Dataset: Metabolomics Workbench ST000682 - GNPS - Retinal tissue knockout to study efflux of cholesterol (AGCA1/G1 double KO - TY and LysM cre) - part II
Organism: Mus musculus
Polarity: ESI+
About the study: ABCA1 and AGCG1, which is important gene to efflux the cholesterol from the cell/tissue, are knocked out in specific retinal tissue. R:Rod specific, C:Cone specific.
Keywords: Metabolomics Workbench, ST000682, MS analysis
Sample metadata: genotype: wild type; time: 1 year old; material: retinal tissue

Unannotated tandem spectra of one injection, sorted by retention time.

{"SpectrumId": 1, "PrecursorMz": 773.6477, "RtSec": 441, "m_z": [773.6442, 632.5715, 631.5671, 625.6094, 624.6054, 549.5442, 548.5393, 264.2696, 184.0741], "relInt": [100, 56, 3, 94, 67, 3, 10, 4, 24]}

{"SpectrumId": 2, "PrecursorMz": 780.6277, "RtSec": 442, "m_z": [776.6155, 773.6372, 639.5739, 632.5724, 385.2772, 184.0742], "relInt": [82, 9, 100, 4, 5, 11]}

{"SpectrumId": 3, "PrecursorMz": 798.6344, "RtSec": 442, "m_z": [780.5937, 776.6149, 739.5246, 657.5729, 656.5728, 639.5740, 615.5387, 391.2864, 184.0740], "relInt": [100, 19, 6, 34, 4, 88, 3, 4, 5]}

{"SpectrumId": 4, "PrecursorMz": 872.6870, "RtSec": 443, "m_z": [872.6824, 831.6980, 814.6301, 798.6016, 184.0732], "relInt": [10, 100, 24, 9, 18]}

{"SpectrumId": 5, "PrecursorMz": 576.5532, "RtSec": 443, "m_z": [576.5580, 377.3351, 281.1621, 280.1638, 279.1575, 206.0856, 195.1216, 177.1128, 151.0957, 150.0278, 149.0217, 133.0849], "relInt": [100, 7, 2, 5, 3, 2, 60, 4, 3, 4, 6, 13]}

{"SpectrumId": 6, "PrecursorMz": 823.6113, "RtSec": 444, "m_z": [823.6161, 682.5882, 663.4997], "relInt": [17, 11, 100]}

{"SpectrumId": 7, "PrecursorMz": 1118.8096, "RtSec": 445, "m_z": [1118.8202, 842.6552, 842.5670, 823.6157, 799.5256, 755.5812, 701.5564, 682.5900, 663.4974, 657.5807, 184.0734], "relInt": [100, 12, 14, 7, 1, 1, 1, 4, 11, 1, 5]}

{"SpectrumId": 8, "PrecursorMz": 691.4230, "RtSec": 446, "m_z": [691.4222, 679.6260, 679.5543, 679.4691, 679.3627, 584.5303, 567.5043, 549.4863, 413.2677, 313.2722, 311.2586, 301.1401], "relInt": [19, 3, 4, 100, 13, 26, 5, 93, 74, 57, 43, 26]}

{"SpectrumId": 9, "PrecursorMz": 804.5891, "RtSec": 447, "m_z": [804.5965, 786.5838, 772.6225, 748.5277, 746.6100, 663.5735, 631.5702, 607.5104, 536.3124, 413.3063, 392.2936, 385.2735, 364.2608, 307.3015, 184.0731], "relInt": [100, 1, 27, 8, 1, 9, 8, 1, 3, 27, 13, 4, 2, 1, 6]}

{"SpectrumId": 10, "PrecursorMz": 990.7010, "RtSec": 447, "m_z": [990.6992, 804.5997, 772.6241, 748.5334, 663.5747, 413.3057, 392.2930, 385.2734, 184.0732], "relInt": [100, 46, 1, 3, 4, 12, 4, 2, 10]}

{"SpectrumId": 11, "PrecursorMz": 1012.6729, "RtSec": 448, "m_z": [1012.6845, 990.6993, 804.6030, 184.0728], "relInt": [27, 100, 11, 6]}

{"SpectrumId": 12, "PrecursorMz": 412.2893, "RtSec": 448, "m_z": [395.2505, 337.2158, 337.1751, 279.0948, 195.9800, 175.1325, 117.0900, 88.1140, 59.0662, 59.0521], "relInt": [8, 100, 35, 45, 22, 31, 4, 29, 18, 26]}

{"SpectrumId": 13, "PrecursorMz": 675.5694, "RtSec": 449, "m_z": [675.5657, 650.6191, 639.4968, 59.0629], "relInt": [59, 61, 100, 29]}

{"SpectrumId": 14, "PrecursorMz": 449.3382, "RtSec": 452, "m_z": [449.3378, 391.2834, 301.1404, 279.1606, 167.0340, 149.0234, 59.0630], "relInt": [6, 21, 8, 6, 9, 100, 19]}

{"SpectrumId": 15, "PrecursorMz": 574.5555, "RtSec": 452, "m_z": [574.5526, 556.5560, 556.5352, 544.5426, 539.4889, 478.3893, 449.3795, 449.3396, 391.2842, 301.1395, 280.2620, 279.1590, 262.2531, 250.2525, 205.0844, 167.0337, 149.0221], "relInt": [100, 5, 4, 2, 4, 9, 2, 13, 18, 6, 8, 29, 54, 5, 11, 3, 31]}

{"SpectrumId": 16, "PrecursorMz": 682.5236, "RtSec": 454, "m_z": [665.4601, 663.4561, 609.3978, 608.3926, 607.3933, 553.3339, 552.3321, 551.3307, 497.2724, 496.2711, 495.2669, 439.2046, 383.1415], "relInt": [100, 35, 23, 5, 23, 13, 6, 27, 8, 6, 40, 14, 4]}

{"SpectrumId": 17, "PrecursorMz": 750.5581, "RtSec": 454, "m_z": [750.5594, 748.1616, 726.5432, 710.5755, 685.4380, 683.4968, 665.4590, 609.4043, 88.1131], "relInt": [100, 1, 6, 1, 16, 1, 2, 1, 10]}

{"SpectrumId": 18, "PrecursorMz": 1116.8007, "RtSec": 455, "m_z": [1116.8032, 844.6815, 813.6860, 813.6125, 788.6163, 754.5408, 184.0730], "relInt": [100, 27, 60, 3, 15, 2, 15]}

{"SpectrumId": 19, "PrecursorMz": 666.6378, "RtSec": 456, "m_z": [666.6382, 610.3999, 609.3999, 608.3963, 568.5834, 568.5609, 553.3370, 552.3363, 551.5008, 550.6279, 550.5588, 497.2741, 496.2687, 495.2675, 441.2117, 311.2963], "relInt": [62, 4, 41, 5, 4, 5, 27, 11, 4, 100, 8, 25, 17, 4, 5, 11]}

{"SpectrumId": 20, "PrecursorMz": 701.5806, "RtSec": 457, "m_z": [701.5828, 666.6436, 666.5126, 666.4601, 665.4810, 610.4039, 609.3982, 608.4061, 553.3425, 552.3373, 551.5078, 550.6310, 550.5675, 497.2727, 496.2715, 311.2957, 59.0627], "relInt": [5, 52, 41, 8, 100, 5, 20, 6, 13, 5, 3, 39, 4, 14, 8, 16, 4]}

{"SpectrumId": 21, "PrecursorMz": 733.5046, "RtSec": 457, "m_z": [733.5014, 701.5983, 701.5576, 701.4092, 666.6461, 666.5888, 666.5172, 666.4732, 665.4584, 610.3986, 609.3990, 592.5729, 553.3317, 551.5041, 550.6309, 497.2730, 496.2716, 341.2988, 340.2944, 311.2975, 184.0748, 71.0615], "relInt": [11, 13, 3, 17, 46, 5, 38, 7, 100, 6, 24, 55, 15, 5, 41, 14, 12, 5, 5, 12, 4, 5]}

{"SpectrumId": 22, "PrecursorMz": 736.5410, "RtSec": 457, "m_z": [733.5893, 701.5821, 701.4086, 666.6392, 666.5078, 665.4833, 609.4048, 592.5763, 591.5789, 553.3443, 553.3234, 550.6303, 497.2796, 496.2679, 342.3026, 341.2988, 340.2960, 339.2901, 311.2963, 185.0783, 184.0723, 74.0996], "relInt": [100, 9, 10, 33, 25, 61, 11, 56, 3, 4, 4, 24, 6, 6, 4, 7, 6, 3, 7, 4, 13, 4]}

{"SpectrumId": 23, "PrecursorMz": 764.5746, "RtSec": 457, "m_z": [764.5817, 736.7070, 736.5652, 733.5868, 701.5655, 701.3975, 666.6446, 666.5164, 665.4824, 663.4543, 623.5001, 609.3890, 592.5776, 579.5340, 553.3298, 550.6259, 497.2732, 340.2983, 186.0802, 185.0773, 184.0733, 102.1276], "relInt": [100, 2, 40, 33, 3, 2, 9, 8, 17, 4, 7, 3, 16, 10, 2, 6, 2, 2, 2, 3, 13, 8]}

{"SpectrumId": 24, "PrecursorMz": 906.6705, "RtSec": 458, "m_z": [906.6620, 866.6619, 848.6177, 809.6451, 802.5795, 792.5506, 790.6324, 750.5826, 651.5319, 626.5963, 184.0726], "relInt": [10, 93, 71, 44, 7, 37, 100, 9, 55, 4, 21]}

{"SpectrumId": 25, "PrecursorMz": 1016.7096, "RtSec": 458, "m_z": [1016.7211, 906.7752, 906.7012, 906.6606, 866.6642, 848.6223, 846.5452, 809.6495, 802.5889, 792.5585, 790.6356, 750.5732, 651.5347, 184.0737], "relInt": [100, 2, 2, 6, 50, 46, 2, 20, 4, 24, 57, 4, 46, 13]}

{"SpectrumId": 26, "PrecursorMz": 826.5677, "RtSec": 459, "m_z": [812.6171, 783.5311, 770.5592, 753.5427, 685.6029, 629.5460, 627.5356, 607.5673], "relInt": [100, 3, 3, 17, 6, 13, 4, 4]}

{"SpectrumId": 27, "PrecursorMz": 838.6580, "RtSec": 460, "m_z": [835.9553, 835.6639, 835.5645, 826.5801, 779.5572, 776.5924, 655.5640, 653.5388, 652.5950, 633.5814, 184.0722, 146.9811], "relInt": [4, 100, 3, 3, 73, 28, 42, 11, 16, 13, 4, 6]}

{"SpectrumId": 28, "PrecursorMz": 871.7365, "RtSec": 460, "m_z": [871.7235, 845.6821, 845.5535, 838.6293, 813.6857, 789.6262, 787.6711, 779.5573, 655.5663, 184.0728], "relInt": [4, 21, 3, 100, 11, 8, 10, 13, 8, 7]}

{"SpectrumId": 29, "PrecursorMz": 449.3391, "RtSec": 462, "m_z": [449.3370, 281.1664, 207.0913, 206.0888, 151.0270, 150.0266, 149.0238, 59.0626], "relInt": [22, 5, 6, 3, 44, 32, 24, 100]}

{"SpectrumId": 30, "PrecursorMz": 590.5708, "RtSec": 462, "m_z": [590.5679, 580.5453, 580.3725, 580.3181, 580.2797, 573.3950, 562.5619, 544.5493, 449.3394, 391.3458, 302.1458, 301.1429, 282.2851, 281.1654, 264.2677, 252.2690, 250.2540, 195.1219, 151.0278, 150.0268, 149.0214, 133.0858], "relInt": [94, 59, 14, 9, 10, 7, 100, 5, 85, 5, 81, 79, 8, 10, 61, 8, 12, 20, 23, 17, 10, 8]}

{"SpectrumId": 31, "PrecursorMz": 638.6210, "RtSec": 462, "m_z": [636.5573, 621.5392, 621.3082, 619.5296, 603.5229, 601.5174, 590.5762, 590.5432, 562.5565, 365.3007, 364.2942, 363.2897, 314.2764, 313.2738, 289.2525, 271.2407], "relInt": [100, 11, 4, 45, 9, 94, 5, 4, 6, 5, 5, 79, 7, 87, 19, 7]}

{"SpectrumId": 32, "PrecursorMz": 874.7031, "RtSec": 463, "m_z": [874.6989, 854.5951, 816.6506, 184.0724], "relInt": [12, 12, 100, 8]}

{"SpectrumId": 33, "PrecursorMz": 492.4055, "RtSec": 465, "m_z": [492.4103, 485.7927, 478.4433, 478.3873, 478.3337, 475.3118, 393.4094, 393.3116, 393.2942, 393.2642, 393.2307, 391.2859, 366.2719, 281.1588, 279.1573, 209.0761, 169.0423, 167.0347, 151.0269, 150.0243, 149.0225, 102.1277], "relInt": [13, 5, 4, 100, 10, 4, 3, 7, 22, 4, 5, 78, 3, 10, 15, 4, 4, 15, 9, 17, 97, 81]}

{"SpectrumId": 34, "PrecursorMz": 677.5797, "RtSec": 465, "m_z": [677.5894, 660.5574, 643.5337, 641.5091, 625.5151, 579.5302, 552.5366, 534.5349, 359.2611, 341.3044, 285.2187, 267.2128, 264.2673, 59.0621], "relInt": [9, 33, 10, 100, 9, 3, 14, 7, 6, 34, 5, 4, 8, 4]}

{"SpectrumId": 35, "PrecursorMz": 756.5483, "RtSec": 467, "m_z": [748.5939, 615.5709, 607.5651, 586.5401, 569.5078, 551.5046, 392.2953, 365.3060, 337.2751, 313.2752, 184.0714], "relInt": [85, 8, 85, 22, 4, 100, 12, 21, 3, 63, 7]}

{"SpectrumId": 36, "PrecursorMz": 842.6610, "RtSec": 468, "m_z": [842.6680, 828.6884, 828.5898, 806.6324, 756.5779, 748.6183, 665.5875, 607.5670, 551.5017, 415.3223, 392.2960, 184.0727], "relInt": [73, 8, 26, 100, 14, 6, 7, 5, 5, 8, 4, 14]}

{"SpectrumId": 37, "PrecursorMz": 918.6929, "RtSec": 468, "m_z": [918.6985, 842.6664, 828.6852, 828.5882, 806.6298, 756.5846, 748.6099, 665.5844, 607.5677, 415.3214, 184.0718], "relInt": [100, 77, 5, 16, 61, 9, 3, 3, 2, 3, 32]}

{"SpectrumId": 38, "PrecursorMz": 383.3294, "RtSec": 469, "m_z": [383.3340, 313.2768, 313.1501, 301.1443, 257.2482, 205.0844, 157.1027, 149.0240, 81.0695], "relInt": [79, 100, 11, 40, 8, 15, 8, 39, 3]}

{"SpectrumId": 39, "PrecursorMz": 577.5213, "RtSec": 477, "m_z": [577.5209, 559.5576, 558.5619, 546.5514, 339.2904, 310.3145, 293.3037, 292.3000, 282.2794, 265.2711, 264.2687, 252.2682], "relInt": [100, 2, 6, 1, 6, 1, 2, 11, 7, 6, 42, 4]}

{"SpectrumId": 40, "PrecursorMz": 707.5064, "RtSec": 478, "m_z": [707.5032, 681.6872, 681.5753, 681.4927, 664.4577, 652.6346, 652.5465, 616.5627, 612.5504, 608.3942, 607.3927, 577.5236, 576.5723, 552.3350, 496.2684, 440.2063, 429.2426], "relInt": [100, 19, 3, 9, 48, 25, 7, 58, 3, 17, 2, 14, 4, 10, 8, 2, 2]}

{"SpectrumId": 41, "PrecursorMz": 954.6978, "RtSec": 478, "m_z": [954.7044, 727.6000, 727.4943, 707.5045, 681.6885, 667.5242, 664.4631, 652.6340, 616.5717, 608.4091], "relInt": [45, 100, 9, 76, 6, 4, 17, 6, 14, 3]}

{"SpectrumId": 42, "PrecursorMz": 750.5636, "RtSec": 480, "m_z": [750.5574, 668.5308, 667.5280], "relInt": [35, 13, 100]}

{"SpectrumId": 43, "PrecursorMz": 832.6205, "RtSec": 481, "m_z": [832.6226, 789.5676, 776.5539, 750.5527, 668.5259, 667.5251, 635.5378, 392.2918, 385.2735, 184.0724], "relInt": [100, 3, 25, 75, 34, 49, 4, 5, 11, 2]}

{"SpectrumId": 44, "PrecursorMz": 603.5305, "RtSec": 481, "m_z": [603.5351, 585.5707, 585.5112, 366.3579, 366.2658, 366.2269, 366.2089, 287.2341, 280.2694, 280.2544, 279.0899, 263.2556, 262.2550, 251.2518, 250.2505, 219.0541, 137.1314, 123.1226], "relInt": [100, 17, 4, 4, 80, 3, 3, 3, 4, 5, 13, 42, 57, 5, 3, 4, 3, 3]}

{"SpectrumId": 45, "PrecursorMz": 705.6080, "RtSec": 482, "m_z": [703.5972, 684.4991, 684.2053, 643.5790, 643.5336, 638.5735, 629.6160, 603.5396, 602.5823, 429.0911, 359.0292, 355.0717, 60.0658, 59.0628], "relInt": [100, 17, 95, 22, 23, 3, 3, 4, 4, 19, 14, 7, 3, 34]}

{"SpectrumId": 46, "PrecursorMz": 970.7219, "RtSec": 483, "m_z": [970.7277, 808.6230, 752.5537, 746.5860, 705.6696, 667.6032, 611.5430, 420.3260, 417.3379, 392.2935, 389.3054, 361.2749, 184.0730], "relInt": [60, 100, 38, 5, 5, 8, 5, 7, 4, 8, 17, 12, 8]}

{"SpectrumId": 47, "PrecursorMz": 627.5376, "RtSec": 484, "m_z": [627.5345, 579.5387, 579.2889, 540.5330, 478.3895, 341.3141, 311.2927, 301.1409, 256.2618], "relInt": [31, 28, 13, 72, 9, 4, 6, 100, 4]}

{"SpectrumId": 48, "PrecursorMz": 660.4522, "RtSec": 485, "m_z": [646.6132, 646.5520, 645.5432, 642.5759, 628.6042, 627.5420, 610.5952, 280.2649, 264.2678, 262.2528, 250.2539], "relInt": [27, 7, 13, 46, 100, 4, 12, 7, 7, 45, 4]}

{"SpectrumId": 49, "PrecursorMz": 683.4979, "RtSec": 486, "m_z": [683.4973, 679.6472, 668.5828, 642.5877, 628.6033], "relInt": [34, 13, 100, 4, 7]}

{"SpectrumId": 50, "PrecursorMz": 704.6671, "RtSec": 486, "m_z": [704.6665, 683.6276, 683.5044, 679.6543, 668.5430, 628.6032, 59.0626], "relInt": [95, 3, 50, 11, 100, 8, 18]}

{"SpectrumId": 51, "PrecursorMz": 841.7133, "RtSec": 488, "m_z": [841.7111, 815.7047, 656.5711, 184.0738], "relInt": [23, 100, 5, 29]}

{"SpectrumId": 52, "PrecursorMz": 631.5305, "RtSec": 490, "m_z": [631.5276, 615.5781, 615.4951, 615.4636, 589.5830, 589.5424, 589.4704, 553.5782, 553.4610, 536.5218, 535.5308, 337.2129, 265.2699, 264.2713], "relInt": [85, 100, 5, 4, 5, 22, 8, 4, 54, 3, 9, 16, 4, 3]}

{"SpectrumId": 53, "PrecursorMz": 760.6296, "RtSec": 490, "m_z": [758.1597, 631.5534, 619.6014, 615.5833, 589.5374, 553.4568, 184.0729], "relInt": [3, 89, 55, 25, 4, 12, 100]}

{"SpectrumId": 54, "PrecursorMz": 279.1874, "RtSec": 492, "m_z": [205.0854, 149.0232, 121.0291], "relInt": [17, 100, 9]}

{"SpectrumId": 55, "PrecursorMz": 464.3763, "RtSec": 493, "m_z": [464.3712, 449.3386, 449.3075, 366.2624, 352.3690, 352.3500, 352.2251, 279.0949, 191.0666, 171.1406, 149.0249, 74.0978], "relInt": [5, 100, 3, 64, 10, 5, 6, 20, 7, 4, 41, 11]}

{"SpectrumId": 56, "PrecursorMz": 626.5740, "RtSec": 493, "m_z": [591.5391, 464.3665, 464.2925, 464.2205, 449.3860, 449.3307, 366.3645, 366.2649, 352.3578, 352.2710, 339.2996, 279.0895, 219.0550, 149.0246], "relInt": [19, 13, 8, 3, 5, 100, 14, 61, 34, 7, 4, 11, 4, 31]}

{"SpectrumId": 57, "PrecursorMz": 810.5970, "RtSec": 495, "m_z": [810.6044, 762.6008, 734.5717, 694.5348, 664.5932, 647.5560, 579.5296, 184.0732], "relInt": [27, 100, 56, 5, 6, 4, 46, 43]}

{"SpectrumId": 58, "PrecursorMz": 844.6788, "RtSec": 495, "m_z": [844.6734, 810.6083, 762.6035, 734.5743, 664.5862, 629.5559, 579.5361, 419.3552, 184.0733], "relInt": [78, 68, 100, 51, 7, 6, 28, 5, 40]}

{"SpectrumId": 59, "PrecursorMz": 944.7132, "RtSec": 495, "m_z": [944.7166, 844.6769, 810.6046, 762.6003, 734.5702, 664.5847, 579.5703, 579.5358, 184.0728], "relInt": [19, 100, 47, 80, 38, 4, 3, 20, 33]}

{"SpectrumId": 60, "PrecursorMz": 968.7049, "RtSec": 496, "m_z": [968.6995, 944.7216, 909.6511, 844.6822, 810.6064, 785.6646, 763.6622, 762.5997, 751.5285, 734.5770, 579.5369, 184.0735], "relInt": [100, 32, 5, 79, 36, 3, 4, 62, 5, 34, 17, 21]}
